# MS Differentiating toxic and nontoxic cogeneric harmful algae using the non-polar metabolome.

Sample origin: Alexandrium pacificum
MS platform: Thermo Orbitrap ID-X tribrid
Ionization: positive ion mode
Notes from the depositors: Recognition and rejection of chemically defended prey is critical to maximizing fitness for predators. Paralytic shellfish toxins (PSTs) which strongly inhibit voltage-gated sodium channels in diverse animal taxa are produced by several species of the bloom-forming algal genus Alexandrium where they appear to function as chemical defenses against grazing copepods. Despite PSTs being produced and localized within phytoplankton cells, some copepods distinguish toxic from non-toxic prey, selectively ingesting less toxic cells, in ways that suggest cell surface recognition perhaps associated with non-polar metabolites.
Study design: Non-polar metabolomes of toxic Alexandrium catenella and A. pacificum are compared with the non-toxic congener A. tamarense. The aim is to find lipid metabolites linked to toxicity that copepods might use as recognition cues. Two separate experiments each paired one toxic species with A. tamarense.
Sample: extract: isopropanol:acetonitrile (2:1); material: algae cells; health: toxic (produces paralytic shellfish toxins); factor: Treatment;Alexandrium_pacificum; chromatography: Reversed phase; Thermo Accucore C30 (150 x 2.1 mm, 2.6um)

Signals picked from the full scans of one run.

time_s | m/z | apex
151 | 652.500 | 2.7e6
151 | 804.562 | 2.7e6
151 | 431.384 | 2.0e6
151 | 700.478 | 1.7e6
151 | 520.421 | 1.3e6
151 | 705.434 | 9.2e5
151 | 407.313 | 8.8e5
151 | 614.463 | 6.6e5
151 | 788.623 | 6.0e5
151 | 802.479 | 5.3e5
151 | 876.662 | 5.2e5
151 | 404.373 | 2.0e6
151 | 578.409 | 1.6e6
151 | 788.567 | 1.3e6
151 | 606.440 | 8.8e5
151 | 756.541 | 8.2e5
151 | 619.418 | 7.8e5
151 | 510.436 | 7.5e5
151 | 624.556 | 6.7e5
151 | 473.431 | 6.4e5
151 | 405.213 | 6.0e5
151 | 757.421 | 6.0e5
151 | 786.552 | 5.6e5
152 | 964.649 | 1.0e6
152 | 476.395 | 9.0e5
152 | 317.248 | 6.8e5
152 | 640.457 | 6.1e5
152 | 568.494 | 6.0e5
152 | 425.363 | 6.0e5
152 | 728.510 | 1.9e6
152 | 787.620 | 1.2e6
152 | 671.513 | 8.2e5
152 | 950.635 | 7.0e5
152 | 602.442 | 6.9e5
152 | 566.514 | 5.3e5
152 | 854.614 | 5.3e5
152 | 848.625 | 5.2e5
153 | 934.617 | 2.0e6
153 | 917.591 | 2.0e6
153 | 466.410 | 7.2e5
153 | 962.648 | 3.1e6
153 | 663.423 | 6.9e5
154 | 772.572 | 8.3e5
154 | 686.499 | 6.6e5
154 | 744.584 | 5.3e5
154 | 584.525 | 5.2e5
154 | 658.468 | 1.3e6
154 | 730.526 | 9.9e5
155 | 702.494 | 1.2e6
155 | 583.415 | 1.1e6
155 | 682.468 | 8.4e5
155 | 951.508 | 4.2e6
156 | 395.388 | 2.5e6
156 | 776.462 | 2.1e6
156 | 412.415 | 9.8e5
156 | 293.248 | 8.7e5
156 | 440.446 | 6.6e5
157 | 564.447 | 1.4e6
157 | 546.437 | 1.2e6
157 | 678.494 | 1.7e6
157 | 478.389 | 1.4e6
158 | 442.473 | 4.1e6
158 | 436.342 | 2.5e6
158 | 767.509 | 1.6e6
158 | 776.438 | 1.4e6
158 | 681.495 | 8.0e5
158 | 510.488 | 6.2e5
158 | 803.544 | 5.4e5
158 | 826.532 | 5.3e5
158 | 392.288 | 3.2e6
158 | 936.569 | 2.4e6
158 | 683.450 | 2.3e6
158 | 992.682 | 2.2e6
158 | 753.612 | 1.5e6
158 | 826.604 | 1.4e6
158 | 703.680 | 1.3e6
158 | 583.364 | 1.2e6
158 | 465.430 | 1.2e6
158 | 482.457 | 1.1e6
158 | 385.390 | 9.8e5
158 | 744.541 | 8.6e5
158 | 806.534 | 8.1e5
158 | 702.214 | 8.0e5
158 | 663.423 | 7.6e5
158 | 869.574 | 7.3e5
158 | 284.295 | 7.1e5
158 | 409.368 | 6.8e5
158 | 745.502 | 6.6e5
158 | 645.413 | 6.4e5
158 | 852.599 | 5.6e5
158 | 874.529 | 5.6e5
158 | 687.423 | 5.2e5
159 | 393.298 | 2.6e6
159 | 804.562 | 2.4e6
159 | 657.497 | 2.4e6
159 | 455.334 | 1.8e6
159 | 754.526 | 1.7e6
159 | 704.510 | 1.6e6
159 | 880.594 | 1.3e6
159 | 881.597 | 1.3e6
159 | 343.263 | 1.2e6
159 | 759.481 | 1.1e6
159 | 848.513 | 9.7e5
159 | 342.350 | 9.4e5
159 | 689.439 | 9.1e5
159 | 810.573 | 9.0e5
159 | 659.482 | 8.7e5
159 | 818.578 | 7.7e5
159 | 830.578 | 6.9e5
159 | 666.442 | 5.7e5
159 | 788.567 | 1.4e6
159 | 889.602 | 1.1e6
159 | 854.635 | 1.1e6
159 | 1884.057 | 7.2e5
159 | 439.378 | 7.0e5
159 | 360.290 | 6.2e5
159 | 742.568 | 5.8e5
160 | 684.484 | 2.5e6
160 | 880.540 | 1.1e6
160 | 607.436 | 8.9e5
160 | 621.520 | 8.5e5
160 | 990.703 | 7.4e5
160 | 974.564 | 6.7e5
160 | 525.376 | 6.1e5
160 | 976.599 | 1.8e6
160 | 868.570 | 1.1e6
160 | 755.521 | 9.5e5
160 | 668.489 | 9.4e5
160 | 905.625 | 9.3e5
160 | 642.473 | 6.8e5
160 | 1032.662 | 5.8e5
161 | 766.583 | 2.7e6
161 | 756.541 | 2.1e6
161 | 502.410 | 1.3e6
161 | 875.584 | 8.4e5
161 | 789.571 | 8.2e5
161 | 644.489 | 7.8e5
161 | 698.542 | 7.8e5
161 | 806.578 | 6.0e5
161 | 495.441 | 5.3e5
162 | 798.588 | 2.5e6
162 | 660.484 | 2.5e6
162 | 812.604 | 1.3e6
162 | 665.439 | 1.3e6
162 | 507.366 | 1.2e6
162 | 864.693 | 1.1e6
162 | 690.473 | 9.9e5
162 | 666.473 | 8.5e5
162 | 659.450 | 6.8e5
162 | 673.445 | 6.7e5
162 | 695.428 | 6.3e5
162 | 703.497 | 6.3e5
162 | 561.415 | 5.3e5
162 | 869.648 | 1.9e6
162 | 593.442 | 1.2e6
162 | 654.494 | 1.1e6
162 | 578.409 | 7.4e5
163 | 656.510 | 3.8e6
163 | 830.614 | 3.7e6
163 | 633.434 | 3.6e6
163 | 698.557 | 2.6e6
163 | 832.573 | 2.5e6
163 | 828.599 | 2.0e6
163 | 712.573 | 1.9e6
163 | 583.415 | 1.7e6
163 | 654.515 | 1.2e6
163 | 792.541 | 1.1e6
163 | 736.515 | 1.1e6
163 | 724.557 | 1.1e6
163 | 458.420 | 8.9e5
163 | 540.499 | 8.9e5
163 | 611.452 | 8.5e5
163 | 1004.682 | 5.5e5
163 | 436.342 | 3.2e6
163 | 416.373 | 3.2e6
163 | 478.389 | 1.8e6
163 | 730.583 | 1.4e6
163 | 713.439 | 1.4e6
163 | 492.405 | 8.7e5
163 | 394.301 | 7.3e5
164 | 800.604 | 8.3e5
164 | 423.383 | 5.9e5
164 | 608.452 | 5.7e5
164 | 661.465 | 5.2e5
164 | 666.369 | 1.8e6
164 | 697.444 | 1.0e6
164 | 647.428 | 7.9e5
165 | 765.603 | 3.9e6
165 | 381.298 | 3.9e6
165 | 715.455 | 3.8e6
165 | 730.526 | 3.0e6
165 | 708.416 | 2.5e6
165 | 792.518 | 2.3e6
165 | 722.431 | 2.3e6
165 | 621.311 | 2.1e6
165 | 746.596 | 1.8e6
165 | 955.539 | 1.7e6
165 | 643.293 | 1.7e6
165 | 741.640 | 1.6e6
165 | 739.606 | 1.5e6
165 | 769.574 | 1.3e6
165 | 402.339 | 1.3e6
165 | 388.342 | 1.1e6
165 | 759.651 | 1.1e6
165 | 764.606 | 1.1e6
165 | 376.342 | 9.0e5
165 | 359.316 | 8.6e5
165 | 777.455 | 8.5e5
165 | 686.499 | 7.9e5
165 | 694.466 | 7.9e5
165 | 610.489 | 7.3e5
165 | 606.509 | 7.3e5
165 | 839.563 | 6.8e5
165 | 843.594 | 6.4e5
165 | 1080.798 | 6.2e5
165 | 857.610 | 6.0e5
165 | 617.514 | 5.9e5
165 | 772.500 | 2.7e6
165 | 647.450 | 2.3e6
165 | 680.531 | 8.1e5
165 | 760.500 | 7.9e5
165 | 279.159 | 7.5e5
165 | 1036.772 | 5.7e5
165 | 701.439 | 5.5e5
165 | 770.668 | 5.5e5
166 | 696.484 | 1.6e6
166 | 1150.794 | 1.3e6
166 | 848.625 | 7.2e5
166 | 1717.050 | 6.9e5
166 | 681.534 | 6.2e5
166 | 259.190 | 6.2e5
167 | 854.577 | 8.8e5
167 | 855.581 | 8.2e5
167 | 758.557 | 7.3e5
167 | 992.746 | 6.6e5
167 | 868.593 | 5.9e5
167 | 605.420 | 2.2e6
167 | 1555.921 | 1.7e6
167 | 1741.050 | 1.3e6
167 | 331.227 | 1.1e6
167 | 977.593 | 8.0e5
167 | 767.474 | 7.3e5
167 | 899.584 | 6.4e5
167 | 648.483 | 6.3e5
168 | 694.504 | 2.6e6
168 | 642.494 | 2.6e6
168 | 692.489 | 2.1e6
168 | 979.539 | 1.3e6
168 | 738.531 | 1.5e6
168 | 670.526 | 1.5e6
168 | 610.468 | 1.2e6
168 | 810.496 | 1.1e6
168 | 699.460 | 9.6e5
168 | 794.557 | 7.8e5
168 | 948.719 | 7.4e5
168 | 622.504 | 7.4e5
168 | 949.723 | 7.2e5
168 | 659.469 | 6.5e5
168 | 928.693 | 5.5e5
169 | 728.567 | 1.7e6
169 | 662.499 | 1.0e6
169 | 666.531 | 7.1e5
169 | 680.510 | 6.5e5
169 | 972.714 | 5.5e5
169 | 453.394 | 5.2e5
169 | 722.536 | 9.9e5
169 | 806.557 | 9.4e5
169 | 636.505 | 9.3e5
169 | 417.377 | 7.8e5
169 | 638.499 | 7.3e5
169 | 615.423 | 5.4e5
170 | 367.336 | 2.0e6
170 | 904.693 | 9.3e5
170 | 764.546 | 1.0e6
170 | 884.667 | 8.5e5
170 | 860.667 | 8.0e5
171 | 774.516 | 2.9e6
171 | 700.536 | 1.2e6
171 | 741.470 | 8.5e5
171 | 338.342 | 8.4e5
171 | 588.484 | 7.1e5
171 | 706.526 | 6.9e5
171 | 946.641 | 6.8e5
171 | 868.651 | 1.5e6
171 | 909.679 | 7.7e5
171 | 463.378 | 7.4e5
172 | 333.242 | 1.5e6
172 | 813.526 | 1.3e6
172 | 904.724 | 1.1e6
172 | 574.468 | 8.7e5
172 | 812.512 | 6.0e5
173 | 1935.165 | 3.9e6
173 | 1554.997 | 3.5e6
173 | 1559.952 | 2.3e6
173 | 866.672 | 1.5e6
173 | 902.614 | 1.1e6
173 | 623.536 | 1.0e6
173 | 1750.036 | 9.0e5
173 | 769.489 | 7.6e5
173 | 816.641 | 7.6e5
173 | 856.594 | 7.1e5
173 | 340.357 | 6.1e5
173 | 807.445 | 5.5e5
173 | 744.541 | 3.3e6
173 | 607.436 | 3.0e6
173 | 848.625 | 1.6e6
173 | 1004.630 | 1.5e6
173 | 850.560 | 1.2e6
173 | 870.609 | 9.9e5
173 | 718.525 | 9.8e5
173 | 688.536 | 8.9e5
173 | 173.448 | 8.0e5
173 | 742.476 | 7.3e5
173 | 635.467 | 6.7e5
173 | 738.521 | 6.5e5
173 | 930.540 | 6.4e5
173 | 802.583 | 5.5e5
174 | 756.541 | 3.1e6
174 | 720.520 | 2.0e6
174 | 988.599 | 1.8e6
174 | 530.442 | 1.2e6
174 | 582.473 | 5.4e5
174 | 437.483 | 3.5e6
174 | 717.470 | 1.3e6
174 | 841.578 | 1.1e6
174 | 826.619 | 6.6e5
174 | 761.497 | 5.6e5
174 | 173.449 | 5.6e5
174 | 592.478 | 5.3e5
175 | 612.483 | 2.2e6
175 | 696.520 | 2.1e6
175 | 740.546 | 1.7e6
175 | 840.641 | 1.5e6
175 | 784.573 | 1.2e6
175 | 975.667 | 1.0e6
175 | 636.483 | 9.0e5
175 | 772.615 | 8.8e5
175 | 718.504 | 8.6e5
175 | 852.620 | 7.3e5
175 | 903.618 | 6.6e5
175 | 881.654 | 6.1e5
175 | 701.476 | 9.1e5
175 | 780.493 | 8.9e5
175 | 1000.599 | 8.3e5
175 | 724.551 | 8.0e5
175 | 617.439 | 7.7e5
175 | 681.368 | 6.8e5
175 | 869.573 | 6.2e5
175 | 880.651 | 6.0e5
176 | 640.515 | 1.1e6
176 | 768.473 | 7.2e5
176 | 728.588 | 7.0e5
176 | 772.572 | 5.3e5
176 | 958.698 | 1.4e6
176 | 958.558 | 1.0e6
176 | 596.489 | 6.0e5
176 | 561.451 | 5.8e5
177 | 722.536 | 8.8e5
177 | 699.459 | 8.1e5
177 | 825.584 | 6.3e5
177 | 413.421 | 6.2e5
177 | 725.475 | 5.3e5
178 | 796.615 | 2.8e6
178 | 391.366 | 1.0e6
178 | 759.661 | 9.9e5
178 | 414.442 | 8.3e5
178 | 442.473 | 5.8e5
178 | 601.444 | 5.3e5
178 | 760.573 | 3.7e6
178 | 846.609 | 2.9e6
178 | 871.620 | 1.4e6
179 | 767.486 | 2.5e6
179 | 793.487 | 2.5e6
179 | 684.562 | 6.3e5
179 | 624.520 | 5.9e5
179 | 721.523 | 5.3e5
179 | 699.460 | 5.4e5
180 | 790.562 | 3.2e6
180 | 664.515 | 7.3e5
180 | 574.468 | 4.2e6
180 | 770.557 | 3.1e6
180 | 1607.028 | 1.1e6
180 | 706.719 | 8.2e5
180 | 1611.983 | 7.0e5
181 | 746.536 | 3.6e6
181 | 771.589 | 8.8e5
181 | 633.452 | 7.3e5
181 | 829.584 | 7.2e5
181 | 634.455 | 5.2e5
181 | 752.589 | 3.9e6
181 | 801.553 | 3.6e6
181 | 774.567 | 1.5e6
181 | 770.614 | 8.7e5
181 | 714.531 | 8.0e5
181 | 710.499 | 6.8e5
182 | 662.499 | 3.5e6
182 | 690.531 | 1.9e6
182 | 1007.570 | 1.0e6
182 | 736.573 | 9.7e5
182 | 621.472 | 7.9e5
